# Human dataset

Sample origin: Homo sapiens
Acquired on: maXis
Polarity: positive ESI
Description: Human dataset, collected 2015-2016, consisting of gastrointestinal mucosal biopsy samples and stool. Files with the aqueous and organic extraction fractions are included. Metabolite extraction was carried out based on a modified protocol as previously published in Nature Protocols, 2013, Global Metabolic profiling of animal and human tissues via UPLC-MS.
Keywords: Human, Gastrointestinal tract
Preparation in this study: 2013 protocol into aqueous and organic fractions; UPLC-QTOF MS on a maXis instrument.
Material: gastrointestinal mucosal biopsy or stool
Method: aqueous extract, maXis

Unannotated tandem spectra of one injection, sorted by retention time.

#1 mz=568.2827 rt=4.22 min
[
- [129.0968]=25
- [136.0704]=100
- [159.0715]=16
- [189.0785]=10
- [193.0908]=15
- [201.1155]=10
- [217.0744]=11
- [221.0824]=10
- [226.1473]=18
- [237.1277]=12
- [254.1527]=11
- [322.1263]=10
- [365.1814]=14
- [471.3153]=11
]

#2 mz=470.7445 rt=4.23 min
[
- [110.0658]=31
- [120.0753]=100
- [121.0781]=18
- [129.0988]=39
- [171.1059]=17
- [187.1014]=32
- [199.1001]=16
- [201.1142]=19
- [233.1566]=31
- [248.1501]=37
- [274.1778]=19
- [331.1766]=13
- [349.1959]=27
- [446.2433]=21
]

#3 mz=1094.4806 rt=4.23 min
[
- [138.0493]=32
- [191.0961]=60
- [200.1294]=30
- [204.0751]=41
- [329.1695]=57
- [331.1671]=32
- [366.1293]=46
- [418.2126]=29
- [606.2614]=45
- [782.3455]=29
- [862.3909]=31
- [914.3790]=28
- [975.4626]=44
- [1094.4883]=100
]

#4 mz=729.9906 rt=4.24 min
[
- [104.0493]=55
- [129.0990]=43
- [136.0719]=84
- [147.0708]=39
- [155.0752]=38
- [157.0940]=30
- [173.0869]=53
- [189.0612]=29
- [191.0945]=100
- [200.1301]=35
- [215.1348]=35
- [228.1250]=31
- [247.1214]=40
- [307.1300]=31
]

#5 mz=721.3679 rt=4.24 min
[
- [110.0675]=34
- [120.0745]=21
- [129.0967]=30
- [136.0716]=21
- [169.1270]=16
- [171.0641]=17
- [197.1201]=18
- [199.1016]=16
- [203.0946]=100
- [241.0691]=16
- [255.1344]=16
- [299.1256]=20
- [350.1592]=22
- [370.1925]=19
]

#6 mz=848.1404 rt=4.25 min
[
- [110.0669]=100
- [117.0610]=42
- [129.0956]=95
- [136.0671]=54
- [141.0971]=53
- [169.0878]=68
- [217.0724]=42
- [226.1065]=43
- [227.0546]=59
- [258.0847]=43
- [282.1675]=50
- [325.0962]=43
- [371.0973]=67
- [422.1105]=51
]

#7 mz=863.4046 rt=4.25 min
[
- [110.0650]=12
- [130.0420]=12
- [173.0828]=22
- [173.1191]=100
- [183.1402]=30
- [201.1127]=76
- [243.0961]=21
- [258.0932]=19
- [272.1455]=54
- [325.1686]=25
- [342.1587]=14
- [355.1781]=14
- [373.1891]=41
- [453.2237]=26
]

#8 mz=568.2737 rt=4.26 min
[
- [110.0629]=51
- [120.0743]=92
- [129.0937]=61
- [136.0687]=100
- [155.0779]=28
- [165.0449]=28
- [169.0892]=31
- [171.1023]=36
- [175.1127]=29
- [187.0609]=31
- [211.1295]=32
- [219.0695]=29
- [226.1414]=76
- [247.0959]=32
]

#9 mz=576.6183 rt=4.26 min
[
- [102.0507]=18
- [110.0661]=28
- [120.0741]=29
- [127.0791]=21
- [129.0958]=75
- [173.1186]=36
- [183.1032]=49
- [201.1117]=21
- [212.0917]=100
- [226.1405]=53
- [246.1682]=22
- [283.1606]=34
- [311.1531]=20
- [426.1745]=23
]

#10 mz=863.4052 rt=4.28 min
[
- [129.0974]=11
- [173.1191]=100
- [183.1039]=11
- [183.1390]=32
- [201.1130]=80
- [211.1325]=24
- [240.1228]=11
- [243.0954]=23
- [258.0945]=15
- [272.1458]=42
- [325.1715]=23
- [342.1595]=11
- [373.1874]=25
- [453.2228]=28
]

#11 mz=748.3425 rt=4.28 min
[
- [110.0660]=7
- [155.0736]=11
- [172.0985]=13
- [185.0824]=12
- [203.0919]=100
- [204.0949]=14
- [213.0738]=7
- [226.1058]=18
- [283.1242]=18
- [318.1124]=9
- [396.2021]=21
- [507.2297]=8
- [564.2472]=15
- [730.3491]=11
]

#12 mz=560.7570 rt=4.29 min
[
- [102.0495]=32
- [110.0654]=43
- [120.0753]=79
- [129.0948]=56
- [132.0945]=57
- [136.0675]=57
- [185.0806]=35
- [201.1111]=26
- [203.1262]=39
- [268.1271]=41
- [269.1242]=26
- [285.1516]=36
- [427.1552]=28
- [513.2529]=100
]

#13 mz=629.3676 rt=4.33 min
[
- [120.0842]=37
- [127.0903]=56
- [129.1068]=53
- [155.0851]=70
- [166.0902]=33
- [173.1304]=38
- [181.1385]=39
- [183.1525]=45
- [224.1070]=36
- [242.1194]=41
- [281.1292]=60
- [299.1438]=46
- [370.2166]=100
- [398.2141]=35
]

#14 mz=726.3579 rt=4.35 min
[
- [110.0720]=33
- [126.0572]=87
- [129.1057]=81
- [136.0780]=48
- [147.0779]=36
- [155.1220]=40
- [183.1529]=71
- [200.1448]=100
- [211.1483]=35
- [228.1386]=32
- [325.1942]=66
- [514.6039]=31
- [579.9714]=31
- [722.8661]=39
]

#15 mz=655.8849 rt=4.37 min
[
- [110.0715]=33
- [120.0788]=54
- [129.1017]=100
- [136.0750]=57
- [143.1179]=45
- [147.1141]=31
- [167.0802]=49
- [173.1240]=44
- [195.1122]=44
- [199.1091]=41
- [242.1539]=35
- [245.0797]=31
- [256.1298]=43
- [389.2159]=34
]

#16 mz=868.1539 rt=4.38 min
[
- [110.0679]=100
- [129.0998]=38
- [141.0979]=35
- [169.0932]=60
- [227.0607]=55
- [231.1174]=52
- [275.1208]=36
- [353.1009]=48
- [394.1259]=40
- [412.1378]=53
- [422.1209]=64
- [551.1620]=40
- [654.7520]=35
- [843.6625]=41
]

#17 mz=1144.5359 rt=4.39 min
[
- [199.1045]=27
- [217.0765]=100
- [218.1436]=24
- [226.1484]=31
- [227.0972]=91
- [243.1275]=41
- [330.1567]=84
- [452.2771]=23
- [453.1870]=50
- [459.1965]=69
- [636.3291]=24
- [685.2835]=32
- [926.9783]=27
- [1144.5326]=33
]

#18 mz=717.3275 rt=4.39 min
[
- [102.0526]=21
- [110.0683]=70
- [120.0777]=100
- [129.0988]=34
- [159.0735]=22
- [167.0757]=23
- [173.1239]=22
- [177.0980]=51
- [199.1009]=41
- [205.0910]=32
- [225.0948]=22
- [226.1135]=24
- [262.1129]=41
- [372.1409]=49
]

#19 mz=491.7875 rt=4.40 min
[
- [127.0831]=72
- [129.0987]=100
- [155.0777]=86
- [171.1073]=37
- [173.1250]=27
- [181.0930]=32
- [183.1447]=57
- [186.1187]=89
- [210.1167]=27
- [211.1014]=30
- [211.1395]=43
- [260.1906]=27
- [268.1230]=31
- [317.2119]=38
]

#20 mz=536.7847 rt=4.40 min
[
- [120.0769]=42
- [127.0826]=34
- [129.0983]=100
- [145.0589]=23
- [169.0931]=31
- [171.1093]=32
- [183.1448]=40
- [186.1181]=69
- [187.1035]=27
- [201.1171]=35
- [268.1203]=26
- [268.1584]=35
- [463.2782]=29
- [527.3437]=47
]

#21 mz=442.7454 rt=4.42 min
[
- [127.0837]=26
- [129.0988]=50
- [130.0826]=16
- [143.0777]=41
- [155.0790]=19
- [185.0882]=22
- [200.1337]=18
- [201.1173]=100
- [213.0814]=58
- [226.1504]=42
- [229.1123]=29
- [265.1594]=15
- [283.1694]=18
- [382.2327]=18
]

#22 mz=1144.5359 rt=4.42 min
[
- [157.0577]=27
- [186.0748]=31
- [204.0834]=28
- [217.0749]=100
- [218.1436]=38
- [227.0968]=72
- [243.1320]=49
- [330.1568]=56
- [356.1300]=27
- [441.1896]=28
- [453.1955]=62
- [459.1950]=73
- [460.1982]=30
- [686.2994]=27
]

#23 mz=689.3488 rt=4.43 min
[
- [110.0685]=100
- [120.0788]=35
- [129.0995]=79
- [147.1072]=31
- [169.1289]=36
- [187.0653]=27
- [201.1175]=42
- [217.0775]=52
- [227.1073]=27
- [229.1111]=30
- [312.1466]=29
- [411.2245]=28
- [539.9907]=29
- [602.0035]=32
]

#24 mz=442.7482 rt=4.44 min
[
- [127.0839]=23
- [129.0997]=58
- [143.0795]=51
- [155.0797]=26
- [173.1250]=19
- [183.1100]=24
- [185.0886]=25
- [191.0810]=18
- [201.1198]=100
- [213.0825]=68
- [226.1507]=42
- [229.1137]=26
- [283.1706]=21
- [382.2371]=17
]

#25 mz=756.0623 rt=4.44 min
[
- [102.0543]=38
- [129.0992]=77
- [157.0955]=45
- [167.0777]=35
- [185.0883]=100
- [201.1193]=35
- [211.1415]=30
- [212.0993]=45
- [213.1565]=35
- [243.1299]=32
- [298.1709]=93
- [310.2057]=39
- [369.2436]=41
- [397.2377]=45
]

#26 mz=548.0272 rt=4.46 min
[
- [110.0671]=100
- [120.0761]=65
- [129.0961]=63
- [130.0817]=28
- [147.1075]=35
- [169.0889]=61
- [173.1212]=39
- [185.1562]=29
- [187.1363]=29
- [201.1148]=31
- [209.0921]=75
- [215.1302]=29
- [280.1270]=45
- [393.2085]=36
]

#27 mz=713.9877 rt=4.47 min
[
- [110.0652]=30
- [120.0761]=100
- [129.0955]=69
- [173.1199]=48
- [185.0829]=27
- [201.1147]=39
- [207.1043]=39
- [213.0758]=29
- [217.0718]=32
- [226.1456]=54
- [227.1505]=27
- [249.1107]=82
- [277.1058]=56
- [364.1339]=34
]

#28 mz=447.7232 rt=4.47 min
[
- [127.0813]=23
- [129.0965]=100
- [130.0817]=25
- [155.0720]=25
- [173.1204]=40
- [187.1002]=22
- [191.0733]=22
- [201.1142]=58
- [213.0783]=51
- [226.1471]=32
- [229.1077]=26
- [278.1423]=27
- [283.1638]=53
- [314.1378]=29
]

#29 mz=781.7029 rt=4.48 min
[
- [143.0755]=49
- [147.0694]=67
- [169.0900]=57
- [214.1097]=100
- [218.1040]=64
- [240.1249]=37
- [285.1432]=73
- [311.1568]=58
- [356.1779]=90
- [382.1928]=39
- [427.2120]=79
- [498.2448]=58
- [569.2822]=74
- [570.2654]=38
]

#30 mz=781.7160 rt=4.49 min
[
- [129.0980]=54
- [130.0475]=49
- [143.0780]=68
- [147.0722]=64
- [214.1128]=100
- [218.1075]=35
- [285.1481]=98
- [311.1640]=54
- [356.1870]=50
- [382.1977]=38
- [427.2172]=64
- [498.2534]=58
- [569.2888]=51
- [640.3229]=36
]
